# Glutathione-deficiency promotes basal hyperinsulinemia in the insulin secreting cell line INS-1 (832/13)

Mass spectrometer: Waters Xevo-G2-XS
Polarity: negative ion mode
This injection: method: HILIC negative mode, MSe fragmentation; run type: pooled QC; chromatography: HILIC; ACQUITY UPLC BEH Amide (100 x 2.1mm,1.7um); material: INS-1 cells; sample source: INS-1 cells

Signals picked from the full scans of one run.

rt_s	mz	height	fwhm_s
45	813.539	9.6e4	4
45	753.535	8.5e4	5
46	764.523	8.4e6	4
46	790.544	8.3e6	5
46	766.534	7.0e6	5
46	762.509	6.5e6	4
46	738.507	1.8e6	5
46	818.586	1.5e6	7
46	802.560	1.5e6	9
46	742.539	1.4e6	8
46	830.590	8.8e5	7
46	828.574	7.5e5	6
46	770.570	7.1e5	6
46	740.518	5.4e5	5
46	756.553	1.2e5	5
46	712.494	1.1e5	5
46	728.525	1.0e5	6
46	671.463	9.4e4	5
46	700.498	8.7e4	5
47	716.522	1.6e6	19
47	804.574	1.3e6	11
47	744.552	9.9e5	12
47	714.506	4.8e5	12
47	730.539	1.3e5	11
47	699.496	8.6e4	6
52	819.517	6.8e5	4
52	795.538	1.6e5	6
53	157.122	3.0e5	4
53	796.525	9.6e4	5
55	771.536	1.4e5	7
57	143.107	4.3e6	4
57	874.652	4.2e5	4
57	924.670	2.5e5	4
57	902.685	2.2e5	4
57	950.685	2.2e5	4
57	900.669	2.2e5	4
57	309.205	1.8e5	4
57	952.698	1.5e5	4
57	928.700	1.3e5	4
57	948.670	7.8e4	4
62	555.271	2.4e5	6
62	823.563	9.0e4	6
62	849.576	8.6e4	6
65	293.176	1.7e5	5
68	80.916	2.2e5	11
68	78.917	1.6e5	11
73	793.557	3.4e5	49
73	296.083	2.5e5	11
73	342.087	1.3e5	12
73	345.154	1.2e5	10
74	134.046	9.4e5	12
75	171.102	8.1e4	16
76	122.974	1.5e5	57
77	767.544	7.0e5	29
78	840.577	1.1e6	34
87	166.050	3.0e5	10
88	816.573	1.1e6	51
92	555.271	2.4e5	5
95	747.518	5.4e5	9
97	134.046	5.9e5	7
97	296.083	1.4e5	7
99	743.542	3.1e5	51
100	790.554	2.6e6	56
102	744.554	8.2e5	49
103	790.838	7.5e4	35
104	717.527	4.8e5	27
104	714.508	3.4e5	55
104	242.174	3.4e5	8
108	688.493	2.3e5	22
108	213.077	9.6e4	77
111	690.505	8.5e4	21
122	555.272	2.1e5	17
127	509.287	5.2e5	16
127	242.174	1.1e5	5
127	507.273	1.1e5	15
132	483.272	1.2e5	13
132	481.257	1.0e5	12
133	772.533	8.0e5	4
133	774.542	5.8e5	5
133	892.608	4.4e5	4
133	878.593	2.8e5	4
133	890.595	2.8e5	4
133	894.621	2.4e5	4
133	820.588	2.3e5	10
133	876.579	1.9e5	4
133	880.609	1.7e5	5
134	748.527	1.9e6	4
134	866.595	1.6e6	4
134	746.515	1.5e6	4
134	792.557	1.3e6	8
134	868.607	1.2e6	4
134	852.579	1.0e6	4
134	794.570	1.0e6	4
134	854.596	7.7e5	4
134	864.580	7.6e5	4
134	850.566	4.7e5	4
135	840.577	2.7e6	4
135	722.514	2.0e6	4
135	826.563	1.7e6	4
135	838.565	2.5e5	4
135	721.488	1.7e5	4
135	824.553	1.5e5	6
135	780.555	1.3e5	4
136	788.531	1.9e6	5
136	844.606	1.7e6	4
136	770.571	1.2e6	4
136	830.592	1.1e6	4
136	786.512	1.6e5	5
136	766.819	1.1e5	5
136	812.545	9.9e4	4
136	720.495	8.7e4	6
137	766.540	3.2e6	7
137	764.524	2.5e6	4
137	816.576	1.8e6	5
137	742.542	1.6e6	5
137	802.565	1.2e6	5
137	814.560	1.8e5	6
137	800.550	1.2e5	4
137	756.556	1.2e5	5
137	697.483	8.7e4	5
137	764.805	8.2e4	4
138	818.591	2.7e6	4
138	804.574	2.0e6	4
138	762.510	1.9e6	3
138	744.555	1.7e6	4
138	738.508	1.2e6	5
138	736.495	3.7e5	4
138	760.498	2.5e5	4
138	699.497	1.3e5	7
138	728.525	9.0e4	6
138	758.569	8.0e4	6
139	716.526	2.0e6	4
139	776.547	1.9e6	4
139	730.540	2.1e5	5
139	671.466	1.6e5	6
139	700.498	1.1e5	7
139	716.796	8.1e4	4
140	714.509	3.0e5	7
140	748.518	2.8e5	3
140	688.493	2.5e5	5
140	702.510	8.4e4	4
140	645.450	7.6e4	8
141	690.507	1.5e5	4
143	212.074	1.1e6	111
143	528.272	7.7e4	9
144	118.040	2.7e5	14
145	154.946	7.7e4	16
146	94.980	1.0e5	19
146	201.025	7.8e4	38
150	134.047	2.9e6	8
152	555.271	1.9e5	5
153	243.061	1.2e5	6
154	759.567	7.9e4	5
157	685.530	3.8e5	6
157	735.522	2.8e5	5
157	687.543	1.5e5	6
157	492.346	1.1e5	7
159	302.067	1.1e6	6
159	311.097	2.7e5	7
159	313.094	8.5e4	7
159	910.581	7.5e4	13
160	312.099	5.6e5	6
160	314.096	1.4e5	7
160	555.272	9.0e4	4
162	509.288	2.6e5	3
162	952.595	7.4e4	12
163	926.577	1.2e5	11
164	928.594	1.1e5	11
164	924.564	9.9e4	10
165	483.271	8.3e4	4
166	464.315	1.8e5	10
167	602.301	1.5e5	5
167	552.309	1.1e5	5
167	604.308	9.9e4	5
168	462.297	1.7e5	5
168	500.279	1.2e5	4
168	685.530	9.1e4	4
169	508.339	1.1e6	5
169	578.303	6.3e5	5
169	528.308	5.9e5	5
170	556.315	1.8e6	5
170	558.328	1.7e6	5
170	506.324	1.5e6	5
170	436.282	5.1e5	4
171	893.555	9.2e4	7
172	834.532	9.3e5	11
172	554.303	4.7e5	4
172	504.308	3.7e5	5
173	530.301	2.1e6	4
173	480.310	2.0e6	7
173	162.042	1.6e6	9
173	836.545	4.0e5	10
173	907.535	2.6e5	7
173	869.552	2.3e5	9
173	810.530	1.6e5	10
173	867.544	1.3e5	8
173	119.035	1.0e5	9
173	480.532	8.8e4	5
173	530.532	8.7e4	3
174	883.539	5.6e6	8
